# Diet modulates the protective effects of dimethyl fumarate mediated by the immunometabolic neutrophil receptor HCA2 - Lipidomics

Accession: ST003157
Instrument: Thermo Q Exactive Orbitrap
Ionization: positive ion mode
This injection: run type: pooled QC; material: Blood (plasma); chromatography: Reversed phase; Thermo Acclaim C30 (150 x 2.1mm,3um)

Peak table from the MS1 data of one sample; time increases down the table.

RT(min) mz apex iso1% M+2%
19.97 703.621 7.7e5 - -
19.97 537.487 7.3e5 - -
19.97 535.471 7.1e5 - -
20.02 853.727 9.2e6 52 20
20.02 1779.442 6.9e6 - -
20.02 1799.505 6.1e6 125 -
20.02 1854.470 6.0e6 120 -
20.02 647.502 5.1e6 57 -
20.02 1880.488 4.5e6 137 90
20.02 1876.539 4.3e6 63 -
20.02 941.699 4.2e6 57 -
20.02 988.806 3.5e6 45 28
20.02 1774.493 2.9e6 - -
20.02 1849.523 2.8e6 153 105
20.02 920.673 2.7e6 - -
20.02 1019.727 2.4e6 - -
20.02 987.812 2.1e6 - -
20.02 1875.536 1.8e6 - -
20.02 871.845 1.2e6 - -
20.02 871.669 1.1e6 - -
20.02 1440.439 9.9e5 - -
20.02 1147.662 4.8e5 - -
20.06 832.737 6.8e6 53 -
20.06 967.714 6.3e6 62 -
20.06 961.801 2.4e6 - -
20.06 837.693 1.4e6 55 -
20.06 1907.506 9.1e5 86 -
20.06 1155.700 8.4e5 - -
20.06 1767.449 8.1e5 - -
20.06 1197.676 4.4e5 - -
20.11 863.710 8.0e6 57 -
20.11 1075.915 2.1e6 66 -
20.11 561.487 1.7e6 - -
20.11 587.503 1.2e6 - -
20.11 1716.425 1.1e6 - -
20.11 1793.461 1.0e6 - -
20.15 1003.770 8.3e6 67 -
20.15 890.728 2.8e6 - -
20.15 939.740 1.2e6 - -
20.15 913.724 1.1e6 - -
20.20 934.784 8.3e6 63 -
20.20 1647.445 8.0e6 105 -
20.20 1801.519 7.9e6 118 -
20.20 1833.489 6.7e6 - -
20.20 1828.541 6.2e6 - -
20.20 943.712 4.8e6 68 -
20.20 626.521 4.6e6 - -
20.20 963.810 3.7e6 77 70
20.20 995.730 2.7e6 69 -
20.20 1878.555 2.2e6 50 -
20.20 1884.510 1.5e6 - -
20.20 1049.897 1.5e6 - -
20.25 1725.485 9.3e6 128 -
20.25 1652.387 6.4e6 - -
20.25 960.799 3.1e6 - -
20.25 815.653 2.5e6 - -
20.25 897.699 2.4e6 - -
20.25 841.669 2.0e6 - -
20.25 803.711 1.8e6 81 -
20.25 652.537 1.1e6 - -
20.25 1131.701 9.7e5 - -
20.29 1024.830 8.5e6 73 -
20.29 1751.505 7.4e6 131 -
20.29 467.409 6.3e6 - -
20.34 829.728 6.4e6 66 -
20.34 1722.466 5.9e6 87 89
20.34 1854.557 1.6e6 - -
20.38 1777.520 7.9e6 138 -
20.38 939.810 6.7e6 93 53
20.38 920.717 3.8e6 - -
20.38 900.883 3.1e6 - -
20.38 1081.684 1.3e6 - -
20.43 1829.549 6.9e6 121 -
20.43 1834.503 6.6e6 103 -
20.43 914.792 5.6e6 55 34
20.43 872.657 5.5e6 - -
20.43 893.700 5.3e6 59 -
20.43 945.714 4.3e6 92 -
20.43 872.909 2.7e6 - -
20.43 1108.705 1.3e6 - -
20.43 962.701 1.3e6 - -
20.43 934.858 1.3e6 - -
20.48 649.518 6.5e6 48 -
20.48 972.731 2.4e6 - -
20.48 1855.566 2.0e6 115 -
20.48 1664.480 1.9e6 - -
20.48 535.471 1.6e6 - -
20.48 969.729 1.4e6 82 -
20.52 936.799 8.5e6 58 -
20.52 782.723 7.8e6 64 -
20.52 1796.485 5.5e6 133 94
20.52 1720.461 3.9e6 118 -
20.52 1695.450 3.0e6 57 -
20.52 813.694 2.7e6 - -
20.52 915.742 1.4e6 - -
20.52 1771.475 1.2e6 - -
20.52 1886.527 9.4e5 - -
20.57 979.772 8.4e6 71 -
20.57 839.710 6.9e6 - -
20.57 1005.787 3.8e6 - -
20.57 563.503 3.7e6 38 -
20.57 1746.475 3.5e6 - -
20.57 561.487 3.2e6 - -
20.57 1860.514 2.8e6 107 -
20.57 589.519 2.7e6 - -
20.57 537.487 2.0e6 - -
20.62 928.813 7.6e6 - -
20.62 1831.561 7.4e6 110 67
20.62 1077.930 6.0e6 68 -
20.62 651.534 3.9e6 50 -
20.62 1051.913 3.9e6 85 -
20.62 966.823 3.3e6 - -
20.62 997.743 3.3e6 - -
20.62 962.815 3.0e6 - -
20.62 1857.578 2.6e6 - -
20.62 965.821 2.3e6 - -
20.62 1793.551 1.6e6 - -
20.62 958.783 1.1e6 - -
20.66 1026.847 6.2e6 69 -
20.66 1768.539 3.7e6 61 -
20.66 1690.481 3.5e6 - -
20.66 954.830 2.6e6 - -
20.71 1703.507 3.7e6 - -
20.71 869.701 3.1e6 - -
20.76 1808.575 8.8e6 99 -
20.76 1813.523 7.0e6 - -
20.76 801.692 6.4e6 56 -
20.76 1694.517 5.8e6 30 -
20.76 521.456 4.2e6 - -
20.76 495.441 4.1e6 34 -
20.76 839.746 3.9e6 - -
20.76 606.550 3.0e6 - -
20.80 1761.580 8.1e6 - -
20.80 901.898 6.4e6 - -
20.80 875.676 5.6e6 - -
20.80 947.726 5.1e6 45 -
20.80 885.783 4.5e6 - -
20.80 1834.586 3.2e6 - -
20.80 2018.537 3.0e6 - -
20.80 339.288 9.0e5 - -
20.84 1002.845 8.8e6 61 -
20.84 938.817 8.0e6 57 -
20.84 942.830 4.5e6 - -
20.84 895.716 4.2e6 90 -
20.89 1814.532 6.7e6 152 96
20.89 1720.537 6.4e6 44 -
20.89 1745.550 4.1e6 - -
20.89 921.730 3.7e6 60 -
20.89 973.741 2.9e6 72 -
20.89 1028.861 2.6e6 - -
20.93 589.519 8.0e6 - -
20.93 653.550 4.2e6 - -
20.93 1840.550 3.3e6 - -
20.93 537.488 3.2e6 - -
20.93 964.834 2.9e6 65 -
20.98 983.803 6.5e6 61 -
20.98 941.832 5.9e6 - -
20.98 565.519 2.0e6 - -
21.03 1599.399 7.8e6 - -
21.03 1004.862 5.2e6 77 -
21.03 702.619 5.0e6 - -
21.03 975.761 3.7e6 - -
21.03 1812.605 2.9e6 - -
21.03 381.351 2.0e6 - -
21.03 1753.520 1.8e6 - -
21.03 1066.932 1.4e6 - -
21.07 876.918 8.0e6 - -
21.07 1552.326 5.4e6 93 -
21.07 911.804 1.9e6 - -
21.07 313.273 1.3e6 - -
21.12 885.792 8.6e6 - -
21.12 631.566 6.1e6 - -
21.12 919.830 4.6e6 - -
21.12 897.733 4.4e6 76 -
21.12 833.759 3.2e6 - -
21.12 923.743 1.8e6 - -
21.12 820.735 8.3e5 - -
21.16 1528.326 8.0e6 - -
21.16 580.538 5.5e6 - -
21.16 1079.946 4.0e6 90 43
21.16 367.336 1.4e6 - -
21.21 981.868 5.9e6 - -
21.21 960.805 3.3e6 - -
21.26 1346.177 9.0e6 91 40
21.26 895.773 6.3e6 72 24
21.26 257.226 5.7e6 - -
21.26 259.242 4.7e6 - -
21.26 340.797 4.3e6 - -
21.26 341.047 4.1e6 - -
21.26 591.535 4.1e6 52 -
21.26 869.760 3.1e6 58 -
21.26 370.330 2.7e6 - -
21.26 288.276 2.6e6 - -
21.26 617.549 2.3e6 - -
21.26 271.241 1.2e6 - -
21.30 808.775 4.7e6 55 -
21.30 2714.331 3.1e6 - -
21.30 921.791 2.7e6 78 -
21.30 711.549 2.3e6 - -
21.30 2716.332 2.1e6 - -
